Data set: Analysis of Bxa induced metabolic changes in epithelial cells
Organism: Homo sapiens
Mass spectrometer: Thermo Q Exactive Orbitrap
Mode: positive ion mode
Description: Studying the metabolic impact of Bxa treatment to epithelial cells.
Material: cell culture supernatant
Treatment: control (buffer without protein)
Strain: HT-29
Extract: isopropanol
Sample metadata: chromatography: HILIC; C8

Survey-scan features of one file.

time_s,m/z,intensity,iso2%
103,350.218,2.3e4,-
103,285.170,2.2e4,-
103,127.075,2.1e4,-
103,237.149,2.0e4,-
103,167.107,2.0e4,-
103,277.101,2.0e4,-
103,350.181,1.9e4,-
103,394.208,1.9e4,-
104,538.520,5.2e4,-
104,438.270,2.7e4,-
104,455.226,2.4e4,-
104,364.197,2.4e4,-
104,309.205,2.3e4,-
104,290.196,2.2e4,-
104,299.149,1.9e4,-
104,444.309,1.6e5,-
104,267.123,5.3e4,-
104,299.162,5.2e4,-
104,352.197,5.1e4,-
104,345.152,4.6e4,-
104,320.171,3.0e4,-
104,357.153,2.9e4,-
104,244.154,2.2e4,-
105,274.165,1.1e5,-
105,366.373,1.0e5,-
105,272.222,7.4e4,-
105,359.207,7.0e4,-
105,395.233,6.5e4,-
105,341.196,5.6e4,-
105,232.133,5.1e4,-
105,464.250,5.0e4,-
105,381.189,4.0e4,-
105,364.233,3.9e4,-
105,293.096,3.4e4,-
105,522.291,2.8e4,-
105,477.231,2.1e4,-
105,397.184,2.1e4,-
105,369.153,1.9e4,-
105,254.212,1.8e5,-
105,340.358,1.5e5,-
105,256.227,9.9e4,-
105,272.149,3.1e4,-
105,236.201,2.2e4,-
105,339.142,1.9e4,-
105,381.218,1.0e5,-
105,403.200,2.2e4,-
105,415.212,2.2e4,-
106,375.202,5.9e4,-
106,175.148,5.8e4,-
106,367.202,3.0e4,-
106,221.175,2.9e4,-
106,321.315,2.6e4,-
106,211.169,1.1e5,-
106,723.661,9.6e4,-
106,181.159,9.4e4,-
106,95.085,6.7e4,-
106,192.151,6.2e4,-
106,242.175,6.0e4,-
106,250.178,5.0e4,-
106,628.184,5.0e4,-
106,376.233,4.5e4,-
106,170.154,4.3e4,-
106,149.132,4.2e4,-
106,245.175,4.2e4,-
106,107.085,3.5e4,-
106,121.101,3.3e4,-
106,227.187,3.0e4,-
106,147.117,3.0e4,-
106,109.101,2.9e4,-
106,266.173,2.8e4,-
106,340.321,2.3e4,-
106,424.283,2.3e4,-
106,405.055,2.2e4,-
106,793.628,1.9e4,-
106,409.176,1.7e5,-
106,163.148,1.7e5,-
106,392.228,1.3e5,-
106,209.177,1.1e5,-
106,193.159,9.7e4,-
106,227.164,7.0e4,-
106,368.316,6.4e4,-
106,114.091,4.3e4,-
106,224.165,4.0e4,-
106,81.070,3.9e4,-
106,285.217,3.7e4,-
106,131.085,3.4e4,-
106,419.228,3.3e4,-
106,794.495,3.0e4,-
106,267.207,3.0e4,-
106,128.107,2.8e4,-
106,724.528,2.5e4,-
106,240.196,2.5e4,-
106,91.054,2.1e4,-
106,105.070,1.9e4,-
106,125.096,1.9e4,-
107,369.080,1.9e5,-
107,450.270,1.3e5,-
107,432.251,1.1e5,-
107,218.118,7.7e4,-
107,214.180,7.4e4,-
107,772.513,6.5e4,-
107,278.160,5.8e4,-
107,320.207,4.4e4,-
107,508.312,4.4e4,-
107,237.185,4.4e4,-
107,403.194,3.5e4,-
107,312.326,2.7e4,-
107,337.155,2.5e4,-
107,215.128,2.4e4,-
107,210.185,2.2e4,-
107,450.234,2.1e4,-
107,123.117,2.1e4,-
107,454.278,2.0e4,-
107,371.183,1.9e4,-
107,266.211,1.9e4,-
107,135.117,1.9e4,-
107,310.311,1.5e5,-
107,260.149,4.4e4,-
107,432.239,2.7e4,-
107,295.115,2.2e4,-
107,404.207,1.0e5,-
107,392.314,3.0e4,-
107,332.207,2.6e4,-
108,295.111,5.2e4,-
108,398.239,3.3e4,-
108,651.326,2.7e4,-
108,125.060,1.9e4,-
108,290.160,1.7e5,-
108,242.212,5.7e4,-
108,200.164,3.7e4,-
108,329.158,3.1e4,-
108,282.279,2.9e4,-
108,198.149,2.2e4,-
108,315.181,2.0e4,-
108,216.159,1.9e4,-
109,650.323,9.6e4,-
109,561.312,4.4e4,-
109,354.337,1.6e5,-
109,286.986,1.2e5,-
109,324.202,7.0e4,-
109,338.093,5.8e4,-
109,296.046,2.3e4,-
109,264.739,2.3e4,-
109,364.342,3.7e4,-
109,304.015,3.4e4,-
109,74.096,3.4e4,-
109,283.118,3.0e4,-
109,524.254,2.7e4,-
109,192.138,2.0e4,-
110,487.974,1.5e5,-
110,336.202,1.2e5,-
110,308.046,1.2e5,-
110,281.035,1.2e5,-
110,256.003,9.2e4,-
110,529.000,6.0e4,-
110,265.267,2.8e4,-
110,460.963,2.5e4,-
110,451.165,2.0e4,-
110,283.051,1.8e5,-
110,280.999,3.9e4,-
110,409.180,3.6e4,-
110,367.133,2.6e4,-
110,393.203,2.3e4,-
110,266.349,2.3e4,-
110,263.667,2.3e4,-
110,266.001,2.0e5,-
110,350.327,5.4e4,-
110,333.300,3.2e4,-
111,436.255,1.4e5,-
111,333.145,1.4e5,-
111,336.311,1.1e5,-
111,249.206,7.7e4,-
111,225.112,2.7e4,-
111,158.154,1.6e5,-
111,359.218,9.9e4,-
111,319.285,8.8e4,-
111,230.154,6.5e4,-
111,335.106,2.6e4,-
112,295.014,1.1e5,-
112,348.202,7.0e4,-
112,228.123,3.7e4,-
112,414.322,3.3e4,-
112,448.234,2.3e4,-
112,255.123,3.8e4,-
112,643.226,3.6e4,-
112,324.290,2.8e4,-
112,366.301,2.3e4,-
112,88.765,2.1e4,-
112,381.200,2.0e4,-
112,454.989,3.0e4,-
112,338.218,2.8e4,-
113,358.063,9.9e4,-
113,400.306,4.2e4,-
113,141.091,3.9e4,-
113,731.102,3.7e4,-
113,393.020,3.3e4,-
113,233.175,3.2e4,-
113,295.154,3.2e4,-
113,291.253,2.9e4,-
113,308.280,2.1e4,-
